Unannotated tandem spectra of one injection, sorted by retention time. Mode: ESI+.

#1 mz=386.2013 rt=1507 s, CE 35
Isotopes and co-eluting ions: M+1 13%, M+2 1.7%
# mass/charge abundance
115.136 38
132.021 12
134.002 21
160.103 4
178.008 8
188.084 73
206.123 22
206.968 5
222.244 5
224.007 96
238.814 14
253.134 4
254.033 10
271.276 9
273.318 26
276.922 4
286.957 6
292.921 13
294.862 100
296.154 84
298.178 6
298.990 7
303.248 8
305.019 9
324.172 6
332.007 6
339.259 4
340.368 42
342.046 4
350.236 57
353.700 9
366.268 25
368.195 76
369.066 23
371.253 5
377.995 12

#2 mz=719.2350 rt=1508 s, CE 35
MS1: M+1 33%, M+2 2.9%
# mass/charge abundance
223.103 25
346.702 13
378.221 65
379.126 100
396.095 39
420.810 35
438.892 50
455.397 25
476.466 45
527.427 17
572.292 24
613.190 36
657.529 27
702.428 62

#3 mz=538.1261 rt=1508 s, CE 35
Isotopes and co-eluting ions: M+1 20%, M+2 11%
# mass/charge abundance
231.113 7
306.078 11
317.116 5
334.049 100
368.121 4
395.130 4
409.094 70
463.188 1
471.972 1
520.217 11
527.112 1

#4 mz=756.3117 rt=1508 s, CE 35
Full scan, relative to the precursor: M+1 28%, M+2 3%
# mass/charge abundance
308.222 52
586.123 13
622.193 50
624.420 100
625.517 41
721.226 19

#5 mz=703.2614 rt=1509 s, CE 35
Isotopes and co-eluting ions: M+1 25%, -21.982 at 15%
# mass/charge abundance
217.107 1
253.176 5
271.114 5
282.820 1
288.992 3
301.148 5
318.986 10
347.030 2
363.246 3
365.118 100
373.223 4
394.417 1
411.816 2
413.102 2
437.106 1
441.200 12
451.004 4
479.310 2
497.282 60
525.997 3
537.388 1
540.584 1
542.888 2
553.484 2
554.926 5
556.783 1
559.292 2
569.171 3
572.746 29
573.353 1
575.985 1
615.418 1
617.169 1
658.924 9
669.510 2
671.604 3

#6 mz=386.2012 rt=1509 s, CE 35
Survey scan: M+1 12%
# mass/charge abundance
114.999 7
134.062 10
146.913 3
160.209 3
165.080 5
173.156 3
178.061 18
179.063 5
187.978 48
197.146 4
199.171 3
206.170 7
223.284 5
224.102 78
241.243 3
253.961 8
258.720 42
261.817 5
295.002 46
296.192 100
297.173 6
297.936 4
314.861 3
323.142 6
331.917 3
336.269 3
342.289 6
343.340 6
345.042 12
350.127 72
358.075 3
365.148 3
366.123 25
368.255 59
369.038 8
371.087 3

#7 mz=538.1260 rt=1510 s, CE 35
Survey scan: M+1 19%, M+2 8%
# mass/charge abundance
231.130 5
306.046 11
317.048 3
334.066 100
367.936 2
391.259 1
395.212 2
409.110 76
463.189 1
520.246 10

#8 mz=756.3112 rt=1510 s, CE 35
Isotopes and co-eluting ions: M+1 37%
# mass/charge abundance
247.188 80
544.521 35
548.493 38
580.114 33
623.561 100
720.108 61

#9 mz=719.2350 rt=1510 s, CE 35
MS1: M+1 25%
# mass/charge abundance
265.080 13
300.048 11
369.385 24
379.280 30
381.431 13
395.412 44
422.455 16
430.348 20
457.140 10
482.702 100
503.339 49
506.029 18
527.205 56
554.301 17
556.618 72
590.378 24
607.452 22
610.895 10
701.430 38
702.049 11

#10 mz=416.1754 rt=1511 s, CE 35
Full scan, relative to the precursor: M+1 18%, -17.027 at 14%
# mass/charge abundance
152.001 3
162.964 5
222.920 2
302.938 4
320.322 7
320.937 46
335.010 2
338.852 100
352.837 4
356.264 2
398.147 3
398.881 8

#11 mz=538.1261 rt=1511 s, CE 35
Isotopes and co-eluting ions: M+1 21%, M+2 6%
# mass/charge abundance
231.090 8
306.055 12
317.027 5
334.064 100
368.137 1
391.292 1
395.228 1
409.113 75
463.207 1
520.213 12

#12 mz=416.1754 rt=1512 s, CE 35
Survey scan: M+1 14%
# mass/charge abundance
145.048 1
152.044 3
162.909 4
222.944 1
302.988 3
320.396 14
321.010 34
338.854 100
352.922 3
356.161 1
397.346 1

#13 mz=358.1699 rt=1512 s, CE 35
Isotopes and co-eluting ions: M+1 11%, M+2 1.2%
# mass/charge abundance
115.065 8
116.039 5
132.934 2
150.159 3
151.057 3
164.082 3
178.902 2
179.999 2
196.189 3
197.112 1
208.850 16
209.948 10
212.092 2
225.928 5
240.994 1
242.063 2
258.155 5
258.815 25
259.967 32
271.066 5
277.956 3
286.180 5
292.944 7
294.324 22
295.053 100
296.122 94
313.051 2
314.231 7
315.263 3
323.194 4
335.885 3
338.876 3
340.130 28
340.748 34
344.103 2
349.874 2

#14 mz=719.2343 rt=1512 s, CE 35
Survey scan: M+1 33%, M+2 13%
# mass/charge abundance
381.272 24
395.120 8
403.230 20
423.374 20
437.053 16
438.148 14
472.442 26
481.488 9
503.548 32
515.493 21
548.439 100
573.412 15
586.984 14
614.219 21
621.040 18
629.382 47
646.137 24
657.379 11
675.176 30
701.621 94

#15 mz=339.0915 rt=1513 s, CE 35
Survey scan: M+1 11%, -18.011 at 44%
# mass/charge abundance
123.060 1
145.080 1
159.052 2
160.081 2
162.900 14
173.222 2
177.030 3
183.037 2
188.087 1
192.135 1
200.887 2
202.089 1
219.183 17
221.867 1
224.218 2
237.188 1
246.168 1
255.203 2
266.012 2
267.079 3
277.064 1
282.355 1
285.203 2
292.185 1
293.153 2
294.229 2
295.187 3
296.173 2
298.030 3
302.278 5
303.234 12
304.227 15
308.383 1
320.215 56
321.207 100
322.110 2

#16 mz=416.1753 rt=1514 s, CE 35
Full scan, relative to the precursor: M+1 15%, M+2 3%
# mass/charge abundance
145.023 1
151.983 2
163.042 4
222.846 2
302.980 3
320.335 12
321.052 43
338.966 100
352.896 2
356.195 2
397.227 1
398.179 3
398.932 8

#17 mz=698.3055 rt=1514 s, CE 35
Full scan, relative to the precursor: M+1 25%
# mass/charge abundance
222.041 12
225.841 6
256.086 9
315.127 13
343.976 10
352.356 6
369.190 13
373.260 6
403.243 8
434.381 38
435.374 34
459.258 34
463.251 13
473.133 20
476.067 66
477.093 38
565.326 40
566.409 60
567.230 100
571.303 35
608.242 76
609.343 43

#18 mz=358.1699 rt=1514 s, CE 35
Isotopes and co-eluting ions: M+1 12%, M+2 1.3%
# mass/charge abundance
115.007 5
115.859 2
147.002 1
150.059 2
151.068 2
163.939 4
178.153 1
179.180 2
196.035 4
208.758 8
226.062 3
241.024 2
242.049 4
258.110 4
258.983 14
259.925 27
271.034 4
293.331 2
294.047 4
294.866 52
295.905 100
299.247 1
303.129 1
313.311 2
314.355 4
320.813 2
326.249 1
329.191 2
330.310 2
331.350 2
337.984 2
339.362 2
340.269 16
341.048 23
341.888 38
349.816 6

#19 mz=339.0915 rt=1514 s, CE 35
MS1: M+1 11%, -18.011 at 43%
# mass/charge abundance
145.077 4
158.823 3
162.984 14
176.114 2
177.107 6
182.972 2
187.191 1
201.971 2
207.261 2
218.146 1
219.037 9
220.003 1
258.199 1
260.798 2
277.066 1
279.041 2
284.350 5
285.204 3
294.367 2
297.942 5
303.326 11
304.305 9
309.151 5
315.068 1
315.828 2
319.919 8
320.956 100
322.275 3

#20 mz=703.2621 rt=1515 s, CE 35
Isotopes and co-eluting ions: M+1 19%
# mass/charge abundance
217.017 10
235.206 50
236.985 10
306.154 20
362.068 17
363.168 26
394.965 47
472.150 25
478.927 22
497.273 15
526.411 9
529.232 20
537.010 11
538.617 42
540.971 100
551.989 30
553.468 55
556.346 31
571.132 58
572.294 27
619.121 16
643.530 30
665.396 8
682.075 80
684.154 19
685.487 73

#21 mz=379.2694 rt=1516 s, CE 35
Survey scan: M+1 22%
# mass/charge abundance
112.071 4
129.137 21
233.189 2
234.108 6
291.167 1
305.249 100
308.253 8
344.385 4
361.326 33
362.279 9

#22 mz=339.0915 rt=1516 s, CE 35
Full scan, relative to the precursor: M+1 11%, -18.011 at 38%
# mass/charge abundance
127.073 4
130.093 2
134.843 3
144.994 10
157.809 2
158.819 5
162.912 28
177.069 6
178.131 4
182.996 4
200.825 2
206.971 3
219.179 17
239.894 3
241.089 3
246.040 2
247.008 3
260.963 5
263.271 1
267.296 1
268.173 2
274.326 1
279.842 2
284.842 5
296.024 2
297.147 2
298.037 4
302.284 12
303.195 23
304.253 13
309.223 2
311.164 2
319.195 3
321.255 100
322.138 7
329.320 2

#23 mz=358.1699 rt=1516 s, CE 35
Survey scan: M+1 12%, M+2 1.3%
# mass/charge abundance
114.901 5
115.868 3
150.126 3
150.990 3
162.794 2
164.092 4
176.953 2
178.994 5
196.019 2
197.053 3
208.787 7
209.893 11
226.158 4
227.158 3
241.967 1
243.197 2
259.237 13
259.898 22
269.255 2
278.124 3
293.299 5
294.881 51
295.924 100
299.172 2
313.277 3
314.767 3
323.104 3
340.230 18
341.016 32
341.898 41
349.822 1

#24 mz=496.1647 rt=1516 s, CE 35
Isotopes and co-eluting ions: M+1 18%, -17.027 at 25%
# mass/charge abundance
144.981 9
162.874 36
176.901 5
181.077 2
189.099 2
205.051 2
207.080 23
214.996 3
231.054 6
249.190 8
267.041 58
281.194 4
284.829 9
303.021 38
308.166 3
309.349 2
320.278 20
320.925 100
323.001 3
334.206 3
339.114 54
347.254 2
356.117 48
365.030 2
379.360 2
383.205 6
406.969 3
425.144 10
433.348 3
443.006 6
450.066 4
460.848 3
477.477 6
478.280 10
478.974 5
489.734 3

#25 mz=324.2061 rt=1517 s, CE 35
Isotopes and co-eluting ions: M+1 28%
# mass/charge abundance
212.159 4
268.179 100

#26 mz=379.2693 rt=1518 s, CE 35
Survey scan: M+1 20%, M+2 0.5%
# mass/charge abundance
111.997 6
129.152 22
233.106 2
234.065 4
305.218 100
308.304 3
344.361 2
361.299 21
362.293 3

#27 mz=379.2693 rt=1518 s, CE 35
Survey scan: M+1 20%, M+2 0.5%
# mass/charge abundance
112.048 7
129.034 26
130.125 2
233.186 2
234.139 5
305.216 100
306.228 23
308.243 3
344.329 1
361.311 23
362.312 9
363.294 1

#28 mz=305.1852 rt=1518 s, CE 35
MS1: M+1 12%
# mass/charge abundance
129.131 1
155.084 4
177.092 3
234.121 100

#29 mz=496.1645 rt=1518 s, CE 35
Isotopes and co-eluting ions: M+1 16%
# mass/charge abundance
140.981 4
144.892 8
159.065 4
162.968 25
177.098 2
178.797 2
180.992 4
206.970 9
231.007 2
249.027 4
261.111 2
266.982 52
278.964 5
302.876 33
309.248 2
318.361 3
320.112 13
320.971 100
338.878 60
347.248 2
356.079 35
364.127 4
380.187 2
383.214 2
388.913 2
403.187 7
425.176 6
433.360 3
442.767 3
450.319 2
461.057 6
463.927 3
474.261 2
477.368 6
478.442 7
479.471 3

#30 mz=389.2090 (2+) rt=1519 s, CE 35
# mass/charge abundance
145.041 3
162.438 1
163.056 5
177.085 7
190.129 5
203.272 5
301.238 2
302.997 2
320.282 5
321.057 18
338.863 13
359.172 1
379.324 100

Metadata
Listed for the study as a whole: Petroselinum crispum, blank sample
Mass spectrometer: LTQ-FT (Thermo Fisher Scientific)
Run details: treatment: cultivation shelf grown; tissue: root; organism: Petroselinum crispum; cultivar: Paramount
Project: LC-MS analysis of parsley
